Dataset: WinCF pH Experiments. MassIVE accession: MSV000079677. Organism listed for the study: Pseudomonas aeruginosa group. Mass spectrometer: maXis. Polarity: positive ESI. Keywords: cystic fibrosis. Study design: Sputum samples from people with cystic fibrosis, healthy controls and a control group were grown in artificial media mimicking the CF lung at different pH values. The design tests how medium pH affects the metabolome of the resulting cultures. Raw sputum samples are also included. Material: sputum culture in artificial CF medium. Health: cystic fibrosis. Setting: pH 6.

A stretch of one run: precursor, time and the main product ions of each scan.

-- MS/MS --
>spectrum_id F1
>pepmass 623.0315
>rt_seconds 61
n  m/z  rel_int
1  623.0363  1000
2  540.0049  574
3  558.0303  276
4  541.0064  155
5  477.9815  146
6  621.0984  146
7  620.6397  144
8  185.0829  142
9  336.9515  142
10  185.9465  140
11  410.0533  140
12  513.4090  140
13  112.0554  125
14  329.0694  125
15  413.9699  125
16  174.0645  123
17  142.9335  121
18  415.9577  121
19  481.8853  121
20  540.1506  119
21  105.9832  114
22  125.9935  110
23  535.3016  110
24  188.0695  108
25  357.8974  108
26  411.8747  106
27  475.9995  106
28  307.2253  104
29  592.6180  100
30  52.0536  98
31  516.0111  95
32  617.3510  95
33  559.0286  93
34  575.2114  93
35  393.9844  91
36  413.9818  91

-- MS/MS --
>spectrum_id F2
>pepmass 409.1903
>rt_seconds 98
n  m/z  rel_int
1  188.0704  1000
2  205.0966  362
3  189.0696  304
4  118.0672  232
5  146.0614  230
6  187.0243  147
7  120.0828  143
8  159.0947  139
9  279.0689  132
10  130.0667  124
11  156.8725  124
12  132.0716  121
13  144.0814  115
14  189.0441  115
15  261.0604  113
16  360.2481  113
17  206.1019  111
18  249.0655  111
19  147.9629  106
20  147.0600  104
21  136.0670  102
22  195.0796  102
23  316.9028  102
24  317.1257  102
25  152.0602  98
26  283.0298  98
27  344.9900  89
28  210.0484  87
29  323.1862  85
30  121.1110  72
31  170.0572  69

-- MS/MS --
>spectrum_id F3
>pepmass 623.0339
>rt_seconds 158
n  m/z  rel_int
1  623.0367  1000
2  540.0103  605
3  112.0505  349
4  620.3130  284
5  116.0725  266
6  364.3264  229
7  273.8456  223
8  617.4103  223
9  152.0575  211
10  225.1169  211
11  493.2486  193
12  619.0759  193
13  373.9810  190
14  475.9836  190
15  216.0915  187
16  571.0952  187
17  286.1347  184
18  224.1010  180
19  415.9633  180
20  120.0784  177
21  485.2379  177
22  171.0784  174
23  396.1931  174
24  411.1288  174
25  538.1384  171
26  142.0888  168
27  307.1417  168
28  410.2224  168
29  416.0185  168
30  456.2086  168
31  127.0399  162
32  136.0621  159
33  290.0585  159
34  326.1574  159
35  618.9720  159
36  558.0131  156

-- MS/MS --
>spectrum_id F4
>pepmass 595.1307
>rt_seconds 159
n  m/z  rel_int
1  152.0576  1000
2  136.0641  602
3  112.0493  462
4  216.0867  304
5  134.0343  252
6  161.0607  238
7  204.0923  202
8  455.6659  171
9  307.0550  162
10  131.0821  160
11  364.9873  156
12  217.1133  152
13  244.1338  142
14  467.1685  140
15  185.0940  135
16  442.8706  131
17  212.0961  129
18  450.0779  129
19  550.2741  129
20  217.0859  127
21  508.1581  125
22  268.9927  123
23  492.1550  123
24  492.0801  119
25  168.0646  112
26  500.3913  112
27  409.1889  110
28  112.0713  108
29  305.0567  108
30  135.0349  106
31  225.0784  106
32  306.1570  106
33  232.0896  104
34  369.1422  104
35  199.1009  102
36  151.0741  100

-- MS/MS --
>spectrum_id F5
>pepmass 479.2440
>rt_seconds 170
n  m/z  rel_int
1  116.0696  1000
2  286.1389  889
3  251.1138  737
4  383.1894  667
5  110.0702  234
6  173.0911  234
7  155.0806  231
8  401.7120  197
9  440.2114  192
10  472.2649  181
11  325.1447  178
12  383.2391  170
13  379.2178  161
14  441.2086  161
15  112.0492  158
16  288.1472  152
17  384.1957  150
18  143.0821  149
19  335.1808  145
20  171.0752  144
21  252.1241  141
22  268.1301  136
23  358.2286  134
24  393.6849  134
25  189.9196  129
26  144.0677  128
27  381.2093  128
28  397.1237  124
29  191.0527  123
30  246.1440  121
31  272.2461  121
32  271.1583  120
33  337.6771  120
34  470.2365  120
35  233.1493  118
36  236.1435  118

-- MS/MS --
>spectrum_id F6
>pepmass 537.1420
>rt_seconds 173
n  m/z  rel_int
1  241.0382  1000
2  223.0268  673
3  371.0806  455
4  205.0181  454
5  259.0490  292
6  389.0872  185
7  372.0858  98
8  224.0309  83
9  391.1243  77
10  243.0486  61
11  375.0890  58
12  206.0203  57
13  330.1630  55
14  110.0783  50
15  381.7332  50
16  310.1415  47
17  242.0402  47
18  391.6760  47
19  126.0896  46
20  137.0425  46
21  168.1031  46
22  195.0406  46
23  319.0435  46
24  390.0919  45
25  152.0552  44
26  198.0950  44
27  420.2678  44
28  192.0954  42
29  181.9862  42
30  361.1993  42
31  225.1378  41
32  311.1611  41
33  451.1662  40
34  107.0460  39
35  187.1002  39
36  208.1169  39

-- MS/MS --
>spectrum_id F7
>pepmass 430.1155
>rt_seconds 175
n  m/z  rel_int
1  241.0387  1000
2  223.0284  686
3  205.0154  326
4  259.0491  170
5  242.0397  153
6  284.0923  147
7  282.0653  131
8  107.0542  119
9  120.0803  119
10  116.0720  102
11  224.0327  95
12  263.1899  81
13  187.0560  80
14  233.0837  78
15  245.0632  76
16  258.1501  76
17  264.0568  76
18  259.1316  75
19  204.0905  74
20  100.0545  71
21  208.0912  71
22  257.2089  71
23  154.9045  70
24  187.1440  69
25  112.0829  68
26  187.0717  68
27  202.0510  68
28  224.1726  68
29  237.1466  68
30  268.2010  68
31  218.1453  67
32  238.0627  67
33  243.1036  67
34  284.1230  67
35  373.1069  67
36  157.1042  65

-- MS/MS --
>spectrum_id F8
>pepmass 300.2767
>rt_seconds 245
n  m/z  rel_int
1  140.1432  1000
2  171.1229  287
3  209.1507  273
4  113.1058  264
5  141.1456  238
6  263.7294  193
7  208.1753  189
8  191.0993  151
9  140.0089  149
10  263.7517  147
11  142.1551  142
12  203.2081  140
13  193.1219  138
14  226.0065  138
15  300.2794  138
16  227.9740  135
17  174.0435  129
18  215.1492  129
19  95.0875  124
20  275.2012  122
21  148.9509  120
22  197.1588  120
23  133.1037  118
24  180.9792  118
25  239.1648  116
26  263.1981  116
27  235.1685  111

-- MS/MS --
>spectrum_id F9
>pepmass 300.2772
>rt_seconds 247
n  m/z  rel_int
1  140.1425  1000
2  263.7323  607
3  209.1499  313
4  264.2342  256
5  227.1898  249
6  141.1449  247
7  275.1949  245
8  227.1495  159
9  171.1227  157
10  236.1738  155
11  217.0047  150
12  210.1550  146
13  103.0812  137
14  93.9105  135
15  218.0278  135
16  259.2596  132
17  222.1355  128
18  284.1410  128
19  152.0454  126
20  260.9360  124
21  156.0370  121
22  200.1679  119
23  259.1652  117
24  261.1783  117
25  114.0846  115
26  161.0930  115
27  261.2012  115
28  153.0913  113
29  203.1827  113
30  183.1168  110
31  217.1950  110
32  258.2682  110

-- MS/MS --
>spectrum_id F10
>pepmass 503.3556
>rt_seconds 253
n  m/z  rel_int
1  263.1731  1000
2  264.1757  180
3  193.0001  103
4  432.2800  97
5  302.9135  93
6  160.0905  88
7  296.2597  84
8  331.1065  78
9  213.1597  75
10  127.0803  73
11  339.2252  72
12  231.1516  71
13  348.2652  71
14  476.2645  71
15  171.1086  68
16  375.1623  68
17  288.0311  67
18  300.2796  67
19  131.0001  66
20  282.1009  66
21  370.2083  66
22  346.9532  64
23  338.1277  62
24  404.1940  62
25  412.2059  62
26  464.3070  62
27  274.1188  61
28  265.7715  60
29  332.9828  60
30  60.9984  59
31  258.9875  59
32  272.1543  59
33  301.1552  59
34  250.1709  58
35  319.0685  58
36  226.1531  56

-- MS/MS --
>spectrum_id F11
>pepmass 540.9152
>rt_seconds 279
n  m/z  rel_int
1  352.9511  1000
2  354.9427  468
3  382.0367  439
4  381.0338  409
5  379.0299  285
6  380.0402  202
7  153.0018  186
8  316.9701  170
9  124.0778  158
10  102.0627  156
11  154.0028  148
12  353.9546  142
13  183.0713  130
14  270.2428  119
15  355.9413  119
16  133.0912  115
17  229.0561  115
18  274.0303  113
19  356.9627  113
20  178.0791  111
21  231.0217  111
22  266.1801  111
23  323.1864  109
24  538.9094  109
25  210.0628  107
26  390.2339  107
27  413.2883  107
28  202.9597  105
29  497.3101  105
30  200.9619  103
31  189.0114  101
32  312.8853  101
33  380.9637  101
34  443.1885  101
35  200.1512  99
36  264.0892  99

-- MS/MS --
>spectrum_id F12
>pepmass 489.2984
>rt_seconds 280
n  m/z  rel_int
1  413.2654  1000
2  291.2043  344
3  470.2840  344
4  351.1834  335
5  140.1456  316
6  141.0908  302
7  277.2213  302
8  459.1944  302
9  231.0882  293
10  120.0807  288
11  110.1052  284
12  146.9757  284
13  324.9971  279
14  286.2830  270
15  129.1072  265
16  195.1213  265
17  231.1366  261
18  324.0124  261
19  209.1334  256
20  451.5466  256
21  219.0228  251
22  344.1673  247
23  470.3402  247
24  233.1688  242
25  416.1300  237
26  277.1815  233
27  337.1052  233
28  465.2628  233
29  171.1009  228
30  196.1667  228
31  200.1231  228
32  334.9626  228
33  360.2897  228
34  461.4974  228
35  472.2994  223
36  243.0355  219

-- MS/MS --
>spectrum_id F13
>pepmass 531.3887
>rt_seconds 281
n  m/z  rel_int
1  277.1870  1000
2  278.1895  100
3  504.2790  93
4  279.1904  92
5  229.1612  88
6  124.0776  76
7  211.1214  76
8  348.1760  76
9  256.2087  74
10  302.1406  72
11  119.0851  69
12  122.0841  65
13  507.4902  65
14  319.2495  63
15  211.0810  62
16  531.3815  62
17  227.1675  61
18  381.0371  60
19  412.2997  60
20  107.0837  59
21  351.2054  59
22  410.2708  59
23  256.1609  56
24  262.1158  56
25  475.2498  56
26  510.2658  56
27  257.1322  55
28  341.1792  55
29  522.2645  55
30  279.1678  54
31  281.1634  53
32  413.2758  53
33  155.1519  51
34  279.9748  51
35  505.2715  51
36  398.3168  50

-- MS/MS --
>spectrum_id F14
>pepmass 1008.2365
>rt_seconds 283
n  m/z  rel_int
1  430.2942  1000
2  412.2803  599
3  466.3165  547
4  448.3042  372
5  467.3160  369
6  431.2993  328
7  413.2846  183
8  449.3036  159
9  337.2526  121
10  432.2997  108
11  321.3977  92
12  466.8184  85
13  718.3409  83
14  404.7968  80
15  510.2874  73
16  539.6788  72
17  808.2224  72
18  468.3378  71
19  338.2504  69
20  350.8920  69
21  394.2760  69
22  488.2940  67
23  286.1848  65
24  587.8942  64
25  227.1372  63
26  490.7392  63
27  362.3367  61
28  437.3358  61
29  909.2289  60
30  430.9328  59
31  466.9267  59
32  412.2131  57
33  128.1399  56
34  468.3065  56
35  263.7688  55
36  450.3185  55

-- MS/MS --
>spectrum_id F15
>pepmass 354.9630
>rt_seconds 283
n  m/z  rel_int
1  168.9942  1000
2  105.0328  311
3  195.0810  281
4  120.0240  185
5  169.9991  126
6  152.1458  119
7  179.1041  115
8  229.0436  113
9  138.0332  106
10  121.0225  103
11  294.2202  103
12  106.0374  98
13  295.0562  98
14  150.0543  97
15  124.0377  95
16  149.0989  92
17  241.2071  92
18  149.1304  90
19  122.0291  89
20  214.1647  87
21  165.0705  84
22  100.0682  82
23  186.0522  82
24  210.0222  82
25  227.1374  82
26  113.0021  81
27  216.1357  81
28  151.0738  77
29  212.0725  77
30  195.0182  74
31  196.0828  74
32  197.0415  74
33  237.0024  73
34  310.1167  71
35  329.2856  71
36  194.0673  69

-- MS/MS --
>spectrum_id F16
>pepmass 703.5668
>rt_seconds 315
n  m/z  rel_int
1  184.0727  1000
2  288.2876  341
3  289.2933  159
4  622.0173  103
5  200.9167  100
6  185.0818  96
7  129.1095  91
8  233.0988  91
9  471.1247  91
10  124.9938  90
11  365.1882  90
12  393.7361  90
13  437.1922  85
14  450.9635  82
15  291.2243  77
16  377.3290  77
17  402.9399  77
18  305.0725  74
19  318.8625  73
20  363.3028  73
21  365.1579  73
22  434.9413  71
23  616.0776  71
24  453.9443  68
25  455.2030  68
26  584.1371  67
27  324.2375  65
28  359.2338  65
29  408.2722  65
30  430.5251  65
31  439.1966  65
32  452.2054  65
33  544.2841  65
34  566.2603  65
35  483.1997  64
36  496.1180  64

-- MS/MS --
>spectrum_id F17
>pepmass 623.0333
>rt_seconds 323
n  m/z  rel_int
1  623.0323  1000
2  282.2787  583
3  540.0139  409
4  558.0120  359
5  337.0993  298
6  437.1943  296
7  338.1058  271
8  140.1502  210
9  393.9927  210
10  353.2761  202
11  478.0031  202
12  129.1434  196
13  244.2654  196
14  541.0186  193
15  211.1984  188
16  556.0428  185
17  480.0025  180
18  397.2228  171
19  119.0851  169
20  290.2111  163
21  298.8588  163
22  445.3335  163
23  189.1671  160
24  136.0717  157
25  97.0257  155
26  273.1587  152
27  437.0500  152
28  466.0090  152
29  263.2402  149
30  207.1603  146
31  264.2649  146
32  198.0280  144
33  216.9111  144
34  284.8520  144
35  300.2767  144
36  307.2778  144

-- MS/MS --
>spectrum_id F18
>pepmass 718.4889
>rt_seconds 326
n  m/z  rel_int
1  304.2849  1000
2  437.1938  297
3  282.2878  257
4  305.2961  213
5  184.0703  207
6  438.2077  182
7  337.0977  165
8  441.1526  149
9  310.2781  147
10  439.1634  145
11  475.1241  141
12  200.0245  138
13  473.9767  138
14  317.2000  132
15  407.1164  130
16  140.1455  127
17  379.2195  127
18  498.8802  127
19  606.2546  127
20  256.2564  125
21  306.2889  125
22  180.0953  123
23  305.3226  123
24  136.0739  121
25  341.2269  121
26  315.3159  119
27  339.2525  119
28  374.2272  119
29  433.1730  119
30  522.1115  119
31  305.2288  116
32  319.3099  114
33  374.2925  114
34  443.1338  112
35  476.9240  112
36  554.9885  110

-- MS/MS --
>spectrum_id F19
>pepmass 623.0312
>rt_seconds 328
n  m/z  rel_int
1  623.0298  1000
2  540.0040  777
3  477.9962  362
4  558.0231  251
5  437.1986  245
6  321.2377  223
7  254.0147  210
8  301.8521  210
9  111.0519  207
10  435.9946  192
11  236.1678  183
12  536.8939  183
13  338.1082  180
14  477.1537  180
15  229.1249  176
16  297.1222  176
17  162.0758  173
18  400.0759  170
19  437.1201  170
20  387.0513  167
21  164.9178  164
22  557.9889  164
23  105.0664  161
24  475.0805  161
25  522.8653  161
26  221.1647  158
27  539.0100  155
28  153.0667  152
29  277.7606  152
30  310.2709  152
31  475.9778  152
32  478.9953  152
33  537.4606  152
34  248.9930  149
35  539.3978  149
36  601.9987  149

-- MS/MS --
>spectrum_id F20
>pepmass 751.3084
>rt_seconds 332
n  m/z  rel_int
1  437.1930  1000
2  438.2000  279
3  337.1051  207
4  337.2432  152
5  313.2660  138
6  453.1891  112
7  482.8677  112
8  324.8212  109
9  552.1449  109
10  399.1106  105
11  184.0765  102
12  409.1643  100
13  654.2364  100
14  281.1367  98
15  335.2680  98
16  535.9412  98
17  631.2725  98
18  663.0361  98
19  437.2791  97
20  338.1082  91
21  391.2000  91
22  423.1005  91
23  178.1187  90
24  321.2450  90
25  612.9732  90
26  264.2699  88
27  416.1985  88
28  576.0510  88
29  684.0679  88
30  279.1173  83
31  335.2129  83
32  437.3448  83
33  387.2784  81
34  555.0586  81
35  663.5020  81
36  574.1252  79

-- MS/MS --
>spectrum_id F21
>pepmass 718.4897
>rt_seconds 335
n  m/z  rel_int
1  304.2839  1000
2  305.2894  250
3  437.1973  121
4  306.2882  101
5  302.2740  92
6  256.2697  81
7  162.2053  59
8  193.0971  57
9  302.3007  57
10  164.0052  51
11  373.2058  51
12  297.7777  50
13  437.2544  47
14  438.1849  47
15  199.1712  46
16  592.8808  46
17  295.1083  45
18  181.0251  43
19  414.0206  43
20  184.0661  42
21  404.2266  42
22  436.8678  42
23  57.0094  41
24  109.0649  41
25  248.2384  41
26  551.1237  41
27  236.0768  39
28  239.1592  39
29  252.2664  39
30  265.1857  37
31  305.1773  36
32  283.2778  35
33  658.1738  35
34  303.2358  35
35  305.2121  35
36  372.1927  35

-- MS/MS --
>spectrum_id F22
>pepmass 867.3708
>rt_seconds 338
n  m/z  rel_int
1  453.1666  1000
2  454.1730  431
3  455.1711  261
4  660.0096  111
5  312.0558  103
6  390.9092  97
7  398.2255  97
8  399.3489  95
9  339.2836  94
10  355.1764  92
11  293.2938  91
12  292.1410  89
13  311.2487  88
14  211.0896  85
15  404.9734  85
16  557.0273  83
17  120.0762  80
18  313.2849  80
19  343.8094  80
20  405.1655  80
21  454.2900  80
22  407.7744  78
23  452.1842  78
24  453.2924  78
25  355.3450  77
26  737.1851  77
27  282.1309  75
28  566.3124  75
29  436.2697  71
30  583.0710  71
31  733.2828  71
32  271.9673  69
33  322.3076  69
34  457.7682  69
35  590.8485  68
36  193.0470  66

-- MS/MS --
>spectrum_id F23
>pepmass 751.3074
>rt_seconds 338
n  m/z  rel_int
1  437.1940  1000
2  438.1961  451
3  337.1001  153
4  338.1087  80
5  439.2014  72
6  437.0705  67
7  312.3051  65
8  184.0784  62
9  436.9334  62
10  594.2065  60
11  437.1162  58
12  348.1504  56
13  655.2333  56
14  135.0764  53
15  276.1332  53
16  120.0915  52
17  185.1614  52
18  205.1339  52
19  416.2202  52
20  440.2053  52
21  544.1682  51
22  339.2920  50
23  189.1588  49
24  367.0291  49
25  504.1909  49
26  339.1225  48
27  453.1587  48
28  477.8707  48
29  634.9286  48
30  334.2279  47
31  646.3745  47
32  335.2250  46
33  207.0343  43
34  347.8200  43
35  437.2582  43
36  488.0883  43

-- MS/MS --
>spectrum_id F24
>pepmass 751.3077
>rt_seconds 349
n  m/z  rel_int
1  437.1934  1000
2  337.1042  432
3  438.1970  222
4  339.1092  76
5  338.1071  66
6  184.0770  47
7  439.2067  46
8  135.0094  39
9  260.1243  33
10  689.3862  33
11  298.0276  32
12  335.2134  29
13  509.0451  29
14  585.8871  29
15  333.3309  29
16  436.9625  29
17  415.2234  28
18  237.0607  27
19  330.9363  27
20  419.8725  27
21  197.1980  26
22  303.1279  26
23  441.2128  26
24  649.2734  26
25  177.0538  25
26  362.2654  25
27  435.2398  25
28  435.3351  25
29  119.0867  24
30  222.8797  24
31  398.6977  24
32  481.3183  24
33  430.9005  24
34  292.3006  23
35  565.1398  23
36  281.2267  23

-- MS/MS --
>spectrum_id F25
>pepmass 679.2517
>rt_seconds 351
n  m/z  rel_int
1  365.1339  1000
2  366.1371  406
3  337.1031  346
4  140.1466  268
5  133.0864  252
6  265.2486  210
7  295.1963  208
8  98.9855  167
9  247.2098  156
10  338.1110  154
11  437.1929  154
12  215.1346  145
13  156.0842  143
14  371.2298  143
15  677.4989  141
16  230.7405  136
17  337.1641  136
18  438.1942  136
19  184.0729  134
20  538.5026  134
21  161.0172  130
22  366.1992  130
23  623.4208  130
24  338.2224  121
25  266.1797  118
26  341.1863  118
27  216.0773  116
28  254.2460  116
29  367.1409  116
30  180.0925  114
31  218.0896  114
32  232.0528  112
33  537.4744  112
34  199.1763  109
35  436.6715  109
36  467.9759  105

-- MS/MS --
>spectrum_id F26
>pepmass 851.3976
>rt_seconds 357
n  m/z  rel_int
1  437.1956  1000
2  438.1971  230
3  437.8110  140
4  478.2971  130
5  508.4270  121
6  439.2888  116
7  809.0088  116
8  522.2573  114
9  185.0642  112
10  538.8309  112
11  339.2913  109
12  439.2011  109
13  577.5411  109
14  366.1389  106
15  340.3099  104
16  279.1907  102
17  150.0083  100
18  808.1341  100
19  427.0681  99
20  526.2807  99
21  501.0807  97
22  575.5031  93
23  270.1252  92
24  337.2841  88
25  437.3287  88
26  544.3126  86
27  419.2500  85
28  560.2131  85
29  228.2746  83
30  488.2557  83
31  600.1819  83
32  184.0732  81
33  201.1198  81
34  231.1124  80
35  439.2513  76
36  496.3311  74

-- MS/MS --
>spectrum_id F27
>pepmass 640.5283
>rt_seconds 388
n  m/z  rel_int
1  365.1352  1000
2  366.1441  304
3  242.2836  292
4  163.0749  226
5  459.2715  205
6  367.1538  186
7  299.1637  184
8  485.2606  155
9  343.1711  145
10  520.2654  143
11  312.2460  133
12  365.0712  133
13  199.0775  130
14  544.3246  128
15  173.0937  120
16  365.1888  120
17  119.0918  112
18  381.1154  112
19  477.2162  112
20  335.2396  110
21  364.7975  110
22  203.1009  108
23  295.1253  108
24  243.2837  106
25  285.2954  104
26  320.7578  103
27  379.3093  103
28  281.9979  101
29  300.1617  101
30  313.1705  101
31  369.8227  101
32  583.2498  101
33  253.1417  99
34  290.0862  99
35  307.2051  99
36  261.1292  97

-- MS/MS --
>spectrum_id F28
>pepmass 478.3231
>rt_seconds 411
n  m/z  rel_int
1  478.3212  1000
2  340.2942  114
3  341.3046  106
4  184.0683  86
5  210.0883  84
6  379.7866  64
7  195.0874  61
8  155.1070  59
9  129.1341  58
10  124.0110  55
11  127.1159  55
12  179.0587  54
13  192.1115  52
14  423.2960  52
15  111.1146  50
16  121.1008  50
17  337.3269  50
18  361.3233  50
19  463.3298  50
20  440.1711  49
21  456.3097  49
22  183.0062  48
23  435.2288  48
24  458.2094  48
25  176.0736  47
26  240.0321  47
27  332.2388  47
28  415.1805  47
29  127.0356  46
30  264.2661  46
31  128.0814  45
32  361.0362  44
33  419.2203  44
34  448.2790  44
35  461.9489  44
36  154.9783  43

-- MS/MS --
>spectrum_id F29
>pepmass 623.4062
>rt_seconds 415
n  m/z  rel_int
1  323.2540  1000
2  321.2395  583
3  322.2422  245
4  324.2588  181
5  341.2067  168
6  325.2267  134
7  540.0120  119
8  270.3169  98
9  323.2024  86
10  413.9750  86
11  324.2016  80
12  320.2410  76
13  558.0297  75
14  188.1104  66
15  181.1263  63
16  309.1934  59
17  345.2629  56
18  141.1614  54
19  285.9464  53
20  311.2511  53
21  319.2295  53
22  218.1187  52
23  173.1452  50
24  267.1061  50
25  301.2135  50
26  323.6721  50
27  108.0395  49
28  155.1766  49
29  176.9744  49
30  189.1314  49
31  262.2540  49
32  352.2901  49
33  501.2624  49
34  282.6952  49
35  478.9487  49
36  227.9320  48

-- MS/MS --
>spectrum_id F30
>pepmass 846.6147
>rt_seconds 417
n  m/z  rel_int
1  546.3545  1000
2  547.3527  451
3  184.0729  388
4  104.1072  149
5  487.3112  95
6  487.2753  77
7  204.0885  72
8  185.0688  70
9  244.0309  69
10  532.3853  68
11  565.5131  66
12  421.1442  65
13  537.7050  64
14  322.1363  62
15  675.2891  62
16  209.0843  61
17  548.3712  61
18  596.3984  61
19  664.2752  61
20  627.3281  60
21  62.8991  59
22  355.0602  59
23  547.2746  57
24  549.3552  57
25  601.5323  57
26  808.0144  57
27  118.0612  56
28  133.9191  56
29  222.0792  56
30  321.3305  56
31  463.3306  56
32  659.6469  55
33  844.7000  55
34  604.2933  54
35  661.6156  54
36  313.2718  53
